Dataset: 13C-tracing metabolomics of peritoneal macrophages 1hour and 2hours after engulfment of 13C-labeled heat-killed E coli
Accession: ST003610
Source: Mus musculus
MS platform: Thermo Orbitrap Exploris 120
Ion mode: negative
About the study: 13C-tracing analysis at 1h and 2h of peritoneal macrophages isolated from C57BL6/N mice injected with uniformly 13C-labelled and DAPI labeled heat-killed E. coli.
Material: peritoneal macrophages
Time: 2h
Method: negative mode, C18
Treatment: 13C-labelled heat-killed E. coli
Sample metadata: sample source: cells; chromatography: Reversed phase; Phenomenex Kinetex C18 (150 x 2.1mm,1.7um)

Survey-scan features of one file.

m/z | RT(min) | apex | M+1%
140.986 | 3.70 | 1.2e5 | -
735.521 | 3.70 | 1.2e5 | -
505.375 | 3.70 | 1.1e5 | -
293.176 | 3.70 | 1.1e5 | -
173.046 | 3.70 | 1.1e5 | -
539.326 | 3.70 | 1.0e5 | -
516.391 | 3.70 | 1.0e5 | -
902.523 | 3.70 | 9.8e4 | -
171.048 | 3.70 | 7.4e4 | -
776.560 | 3.70 | 4.8e5 | 54
128.035 | 3.70 | 4.5e5 | -
365.164 | 3.70 | 4.3e5 | -
101.024 | 3.70 | 4.3e5 | -
723.480 | 3.70 | 4.0e5 | 92
868.608 | 3.70 | 3.6e5 | 35
871.691 | 3.70 | 3.4e5 | -
700.529 | 3.70 | 3.2e5 | 53
687.479 | 3.70 | 3.0e5 | -
128.010 | 3.70 | 3.0e5 | -
744.555 | 3.70 | 2.7e5 | -
710.471 | 3.70 | 2.5e5 | 100
828.568 | 3.70 | 2.3e5 | -
240.077 | 3.70 | 2.3e5 | -
72.993 | 3.70 | 2.2e5 | -
201.957 | 3.70 | 2.0e5 | -
453.271 | 3.70 | 1.8e5 | -
735.619 | 3.70 | 1.7e5 | -
159.066 | 3.70 | 1.6e5 | -
207.106 | 3.70 | 1.5e5 | -
852.612 | 3.70 | 1.3e5 | 71
611.330 | 3.70 | 1.2e5 | -
781.572 | 3.70 | 1.1e5 | -
418.344 | 3.70 | 1.1e5 | -
215.092 | 3.70 | 1.1e5 | -
680.472 | 3.70 | 1.0e5 | -
85.171 | 3.70 | 9.5e4 | -
273.134 | 3.70 | 9.1e4 | -
169.016 | 3.70 | 8.7e4 | -
222.121 | 3.70 | 7.1e4 | -
175.061 | 3.70 | 6.7e4 | -
792.576 | 3.71 | 5.7e5 | 45
130.957 | 3.71 | 5.2e5 | -
864.576 | 3.71 | 4.7e5 | 37
716.524 | 3.71 | 4.3e5 | -
816.575 | 3.71 | 4.2e5 | 45
814.562 | 3.71 | 4.1e5 | 48
773.532 | 3.71 | 3.9e5 | -
836.545 | 3.71 | 3.8e5 | 56
232.925 | 3.71 | 3.8e5 | -
241.074 | 3.71 | 3.7e5 | -
866.592 | 3.71 | 3.3e5 | 68
834.529 | 3.71 | 3.3e5 | 57
94.981 | 3.71 | 3.2e5 | -
762.529 | 3.71 | 3.0e5 | 57
796.545 | 3.71 | 2.4e5 | -
132.954 | 3.71 | 2.2e5 | -
361.278 | 3.71 | 2.0e5 | -
299.044 | 3.71 | 1.7e5 | -
720.498 | 3.71 | 1.5e5 | 69
827.564 | 3.71 | 1.5e5 | -
802.597 | 3.71 | 1.4e5 | -
821.630 | 3.71 | 1.4e5 | -
330.292 | 3.71 | 1.4e5 | -
736.528 | 3.71 | 1.3e5 | -
857.675 | 3.71 | 1.2e5 | -
231.087 | 3.71 | 1.1e5 | -
563.417 | 3.71 | 1.1e5 | -
68.996 | 3.71 | 1.1e5 | -
467.232 | 3.71 | 1.0e5 | -
697.965 | 3.71 | 1.0e5 | -
885.550 | 3.71 | 9.7e4 | -
812.545 | 3.71 | 5.7e5 | 56
760.513 | 3.71 | 5.4e5 | 47
818.592 | 3.71 | 5.1e5 | 62
425.186 | 3.71 | 4.6e5 | -
847.646 | 3.71 | 4.5e5 | -
389.292 | 3.71 | 3.4e5 | -
75.009 | 3.71 | 3.2e5 | -
172.958 | 3.71 | 2.7e5 | -
341.109 | 3.71 | 2.3e5 | -
173.082 | 3.71 | 2.1e5 | -
401.131 | 3.71 | 2.0e5 | -
740.540 | 3.71 | 1.8e5 | -
263.950 | 3.71 | 1.7e5 | -
804.574 | 3.71 | 1.5e5 | -
97.328 | 3.71 | 1.5e5 | -
795.496 | 3.71 | 1.5e5 | -
699.516 | 3.71 | 1.4e5 | -
187.061 | 3.71 | 1.4e5 | -
315.254 | 3.71 | 1.3e5 | -
87.617 | 3.71 | 1.2e5 | -
389.331 | 3.71 | 1.1e5 | -
734.497 | 3.71 | 1.1e5 | -
516.323 | 3.71 | 1.0e5 | -
387.115 | 3.71 | 9.2e4 | -
389.280 | 3.71 | 8.9e4 | -
215.033 | 3.71 | 8.3e4 | -
85.029 | 3.71 | 7.4e4 | -
449.294 | 3.72 | 4.2e5 | 22
687.579 | 3.72 | 3.8e5 | 52
187.098 | 3.72 | 3.7e5 | -
617.482 | 3.72 | 3.3e5 | 58
547.422 | 3.72 | 2.9e5 | 38
747.566 | 3.72 | 2.9e5 | 44
844.607 | 3.72 | 2.4e5 | 55
389.296 | 3.72 | 2.3e5 | -
820.967 | 3.72 | 2.2e5 | 58
838.955 | 3.72 | 2.1e5 | 66
208.935 | 3.72 | 1.9e5 | -
306.197 | 3.72 | 1.7e5 | -
826.597 | 3.72 | 1.6e5 | 63
353.032 | 3.72 | 1.6e5 | -
161.046 | 3.72 | 1.6e5 | -
824.498 | 3.72 | 1.5e5 | -
845.675 | 3.72 | 1.5e5 | -
872.695 | 3.72 | 1.5e5 | -
96.922 | 3.72 | 1.3e5 | -
371.138 | 3.72 | 1.2e5 | -
281.129 | 3.72 | 1.2e5 | -
389.288 | 3.72 | 1.1e5 | -
850.560 | 3.72 | 1.1e5 | -
201.077 | 3.72 | 1.0e5 | -
313.114 | 3.72 | 1.0e5 | -
241.217 | 3.72 | 8.8e4 | -
579.358 | 3.72 | 2.8e5 | 40
331.284 | 3.72 | 2.5e5 | -
411.170 | 3.72 | 1.9e5 | -
826.560 | 3.72 | 1.7e5 | -
540.367 | 3.72 | 1.3e5 | -
804.612 | 3.72 | 1.3e5 | -
780.472 | 3.72 | 1.2e5 | -
558.333 | 3.72 | 1.1e5 | -
566.383 | 3.72 | 9.8e4 | -
160.936 | 3.73 | 2.8e5 | -
285.083 | 3.73 | 2.4e5 | -
166.994 | 3.73 | 2.1e5 | -
129.056 | 3.73 | 1.2e5 | -
967.520 | 3.73 | 5.9e4 | -
582.378 | 3.73 | 3.4e5 | 27
812.970 | 3.73 | 8.5e4 | -
170.046 | 3.73 | 7.1e4 | -
122.072 | 3.73 | 3.6e5 | -
429.214 | 3.73 | 2.1e5 | -
765.913 | 3.73 | 1.2e5 | 67
150.887 | 3.73 | 9.6e4 | -
102.957 | 3.73 | 9.3e4 | -
210.842 | 3.73 | 8.3e4 | -
272.794 | 3.73 | 7.9e4 | -
820.462 | 3.73 | 7.6e4 | -
268.801 | 3.74 | 2.6e5 | -
100.934 | 3.74 | 2.4e5 | -
161.914 | 3.74 | 1.5e5 | -
162.931 | 3.74 | 1.3e5 | -
164.840 | 3.74 | 1.1e5 | -
162.842 | 3.74 | 9.3e4 | -
255.822 | 3.74 | 9.2e4 | -
257.819 | 3.74 | 9.0e4 | -
328.757 | 3.74 | 8.1e4 | -
209.004 | 3.74 | 7.5e4 | -
115.921 | 3.74 | 7.1e4 | -
165.837 | 3.74 | 7.0e4 | -
568.362 | 3.74 | 6.6e4 | -
138.971 | 3.74 | 6.6e4 | -
238.912 | 3.74 | 5.1e5 | -
156.991 | 3.74 | 3.2e5 | -
223.020 | 3.74 | 2.8e5 | -
292.900 | 3.74 | 2.2e5 | -
197.808 | 3.74 | 2.0e5 | -
132.953 | 3.74 | 2.0e5 | -
228.125 | 3.74 | 1.8e5 | -
266.804 | 3.74 | 1.7e5 | -
115.040 | 3.74 | 1.5e5 | -
145.051 | 3.74 | 1.4e5 | -
195.811 | 3.74 | 1.3e5 | -
197.901 | 3.74 | 1.0e5 | -
199.805 | 3.74 | 1.0e5 | -
119.947 | 3.74 | 1.0e5 | -
514.962 | 3.74 | 9.5e4 | -
144.923 | 3.74 | 9.0e4 | -
326.760 | 3.74 | 8.2e4 | -
234.976 | 3.74 | 7.0e4 | -
142.975 | 3.74 | 6.8e4 | -
481.247 | 3.74 | 6.7e4 | -
215.129 | 3.74 | 6.5e4 | -
236.916 | 3.75 | 4.4e5 | -
517.957 | 3.75 | 2.7e5 | -
270.798 | 3.75 | 2.0e5 | -
519.954 | 3.75 | 1.8e5 | -
520.950 | 3.75 | 1.1e5 | -
214.922 | 3.75 | 2.3e5 | -
404.208 | 3.75 | 1.9e5 | -
171.103 | 3.75 | 1.6e5 | -
120.923 | 3.75 | 1.0e5 | -
470.756 | 3.75 | 7.9e4 | -
511.182 | 3.75 | 6.4e4 | -
202.891 | 3.75 | 5.8e4 | -
238.892 | 3.76 | 5.1e5 | -
482.255 | 3.76 | 4.5e5 | 59
119.924 | 3.76 | 3.9e5 | -
138.890 | 3.76 | 2.8e5 | -
103.004 | 3.76 | 1.7e5 | -
174.954 | 3.76 | 1.6e5 | -
234.859 | 3.76 | 1.4e5 | -
242.176 | 3.76 | 1.4e5 | -
260.874 | 3.76 | 1.1e5 | -
524.778 | 3.76 | 1.0e5 | -
202.890 | 3.76 | 9.7e4 | -
236.856 | 3.76 | 7.7e4 | -
185.118 | 3.76 | 7.0e4 | -
245.152 | 3.76 | 5.9e4 | -
100.968 | 3.76 | 4.0e5 | -
382.843 | 3.76 | 3.5e5 | -
538.751 | 3.76 | 3.4e5 | -
280.866 | 3.76 | 3.2e5 | 21
558.758 | 3.76 | 2.7e5 | 34
522.782 | 3.76 | 1.9e5 | -
420.972 | 3.76 | 1.8e5 | 26
540.748 | 3.76 | 1.8e5 | -
240.081 | 3.76 | 1.6e5 | -
478.786 | 3.76 | 1.5e5 | -
384.839 | 3.76 | 1.4e5 | -
404.845 | 3.76 | 1.2e5 | -
123.969 | 3.76 | 1.1e5 | -
243.069 | 3.76 | 1.0e5 | -
125.900 | 3.76 | 9.9e4 | -
154.919 | 3.76 | 9.6e4 | -
442.810 | 3.76 | 8.9e4 | -
504.771 | 3.76 | 8.7e4 | -
596.722 | 3.76 | 8.2e4 | -
458.779 | 3.76 | 8.0e4 | -
294.815 | 3.76 | 7.3e4 | -
292.818 | 3.76 | 6.8e4 | -
124.966 | 3.76 | 6.7e4 | -
343.886 | 3.76 | 5.9e4 | -
234.820 | 3.77 | 5.1e5 | -
454.787 | 3.77 | 2.5e5 | 35
500.779 | 3.77 | 2.0e5 | 34
236.817 | 3.77 | 1.5e5 | -
235.820 | 3.77 | 1.3e5 | -
440.813 | 3.77 | 1.1e5 | -
158.925 | 3.77 | 1.0e5 | -
262.909 | 3.77 | 9.9e4 | -
196.885 | 3.77 | 8.9e4 | -
213.150 | 3.77 | 8.8e4 | -
125.899 | 3.77 | 7.4e4 | -
378.796 | 3.77 | 6.9e4 | -
536.757 | 3.77 | 6.3e4 | -
318.832 | 3.77 | 6.0e4 | -
418.810 | 3.77 | 2.9e5 | 34
123.902 | 3.77 | 2.7e5 | -
279.870 | 3.77 | 2.0e5 | -
158.993 | 3.77 | 1.9e5 | -
156.997 | 3.77 | 1.7e5 | -
322.876 | 3.77 | 1.2e5 | -
99.972 | 3.77 | 1.1e5 | -
181.940 | 3.77 | 9.1e4 | -
614.733 | 3.77 | 9.0e4 | -
616.729 | 3.77 | 8.8e4 | -
321.880 | 3.77 | 8.2e4 | -
580.752 | 3.77 | 7.4e4 | -
100.969 | 3.77 | 6.9e4 | -
143.108 | 3.77 | 6.7e4 | -
594.727 | 3.77 | 6.7e4 | -
96.976 | 3.78 | 3.3e5 | -
356.848 | 3.78 | 2.4e5 | -
416.814 | 3.78 | 2.2e5 | 29
358.844 | 3.78 | 2.0e5 | 27
575.104 | 3.78 | 1.3e5 | 39
136.894 | 3.78 | 1.3e5 | -
280.785 | 3.78 | 1.3e5 | -
569.105 | 3.78 | 8.5e4 | -
534.761 | 3.78 | 8.4e4 | -
554.767 | 3.78 | 8.1e4 | -
182.937 | 3.78 | 6.0e4 | -
155.002 | 3.78 | 5.7e5 | -
176.949 | 3.78 | 4.4e5 | -
157.123 | 3.78 | 4.2e5 | -
392.824 | 3.78 | 3.9e5 | 28
436.821 | 3.78 | 3.2e5 | 36
378.852 | 3.78 | 2.2e5 | 25
390.829 | 3.78 | 1.8e5 | 29
552.771 | 3.78 | 1.7e5 | -
180.860 | 3.78 | 1.6e5 | -
179.944 | 3.78 | 1.5e5 | -
199.897 | 3.78 | 1.4e5 | -
572.104 | 3.78 | 1.3e5 | -
532.764 | 3.78 | 1.2e5 | -
573.103 | 3.78 | 1.2e5 | -
298.878 | 3.78 | 1.0e5 | -
470.254 | 3.78 | 9.9e4 | -
574.104 | 3.78 | 8.3e4 | -
274.786 | 3.78 | 7.4e4 | -
458.825 | 3.78 | 5.8e4 | -
334.798 | 3.78 | 4.5e5 | -
315.254 | 3.78 | 4.4e5 | 20
318.885 | 3.78 | 3.9e5 | 19
88.988 | 3.78 | 2.7e5 | -
258.918 | 3.78 | 2.7e5 | -
240.908 | 3.78 | 2.5e5 | -
292.900 | 3.78 | 2.4e5 | -
256.922 | 3.78 | 1.7e5 | -
260.914 | 3.78 | 1.1e5 | -
550.775 | 3.78 | 1.0e5 | -
177.860 | 3.78 | 9.8e4 | -
237.916 | 3.78 | 9.8e4 | -
239.911 | 3.78 | 9.6e4 | -
174.861 | 3.78 | 8.9e4 | -
257.176 | 3.78 | 7.8e4 | -
294.896 | 3.78 | 7.5e4 | -
516.794 | 3.78 | 7.4e4 | -
300.874 | 3.78 | 7.2e4 | -
164.889 | 3.78 | 6.9e4 | -
318.858 | 3.78 | 6.7e4 | -
242.903 | 3.78 | 6.3e4 | -
337.797 | 3.79 | 5.7e5 | 7
197.808 | 3.79 | 4.4e5 | -
195.811 | 3.79 | 4.3e5 | -
290.903 | 3.79 | 3.7e5 | -
336.796 | 3.79 | 3.2e5 | -
65.015 | 3.79 | 2.8e5 | -
171.139 | 3.79 | 2.8e5 | -
199.805 | 3.79 | 2.1e5 | -
134.891 | 3.79 | 1.7e5 | -
376.856 | 3.79 | 1.4e5 | -
255.822 | 3.79 | 8.5e4 | -
182.862 | 3.79 | 6.1e4 | -
158.893 | 3.79 | 1.4e5 | -
312.856 | 3.79 | 1.1e5 | -
228.991 | 3.79 | 1.1e5 | -
257.819 | 3.79 | 1.0e5 | -
472.798 | 3.79 | 9.6e4 | 39
309.856 | 3.79 | 8.8e4 | -
212.926 | 3.79 | 8.0e4 | -
306.857 | 3.79 | 7.3e4 | -
271.228 | 3.79 | 6.2e4 | -
354.852 | 3.80 | 3.6e5 | -
185.155 | 3.80 | 9.0e4 | -
310.855 | 3.80 | 8.4e4 | -
316.890 | 3.80 | 1.7e5 | -
254.927 | 3.80 | 9.7e4 | -
269.212 | 3.80 | 8.6e4 | -
291.903 | 3.80 | 6.7e4 | -
234.872 | 3.81 | 2.3e5 | -
372.862 | 3.81 | 1.1e5 | -
154.975 | 3.81 | 6.4e4 | -
213.880 | 3.81 | 5.9e4 | -
76.970 | 3.81 | 5.9e4 | -
361.010 | 3.81 | 5.8e4 | -
171.911 | 3.81 | 5.8e4 | -
143.916 | 3.81 | 1.4e5 | -
177.903 | 3.81 | 6.4e4 | -
94.981 | 3.82 | 4.6e5 | -
352.856 | 3.82 | 2.1e5 | -
150.890 | 3.82 | 2.1e5 | -
274.879 | 3.82 | 1.9e5 | -
191.020 | 3.82 | 1.4e5 | -
355.852 | 3.82 | 8.1e4 | -
152.887 | 3.82 | 8.9e4 | -
298.865 | 3.82 | 6.2e4 | -
196.895 | 3.82 | 1.6e5 | -
199.170 | 3.82 | 1.4e5 | -
176.895 | 3.82 | 7.8e4 | -
217.854 | 3.83 | 3.0e5 | -
214.859 | 3.83 | 1.4e5 | -
343.798 | 3.83 | 6.6e4 | -
184.986 | 3.83 | 6.6e4 | -
92.928 | 3.83 | 3.6e5 | -
295.831 | 3.83 | 1.9e5 | -
218.852 | 3.83 | 7.1e4 | -
258.882 | 3.83 | 6.4e4 | -
161.100 | 3.84 | 2.7e5 | 10
338.989 | 3.84 | 7.0e4 | -
132.923 | 3.84 | 1.1e5 | -
292.837 | 3.84 | 7.8e4 | -
353.856 | 3.84 | 6.0e4 | -
167.837 | 3.84 | 5.9e4 | -
208.935 | 3.85 | 1.0e5 | -
169.834 | 3.85 | 6.2e4 | -
78.919 | 3.85 | 4.1e5 | -
296.828 | 3.85 | 5.8e4 | -
92.928 | 3.86 | 3.8e5 | -
78.959 | 3.86 | 1.5e5 | -
176.936 | 3.86 | 1.3e5 | -
227.202 | 3.86 | 1.2e5 | -
335.797 | 3.86 | 7.6e4 | -
154.928 | 3.86 | 6.5e4 | -
213.186 | 3.86 | 7.4e4 | -
174.887 | 3.87 | 2.3e5 | -
256.902 | 3.87 | 1.4e5 | -
176.884 | 3.87 | 8.3e4 | -
274.353 | 3.87 | 5.8e4 | -
78.959 | 3.88 | 1.2e5 | -
96.970 | 3.89 | 5.2e5 | -
92.928 | 3.89 | 3.3e5 | -
466.883 | 3.89 | 7.6e4 | -
114.936 | 3.89 | 3.7e5 | -
257.846 | 3.89 | 7.4e4 | -
238.870 | 3.90 | 3.0e5 | -
256.846 | 3.90 | 3.1e5 | -
120.032 | 3.91 | 2.9e5 | -
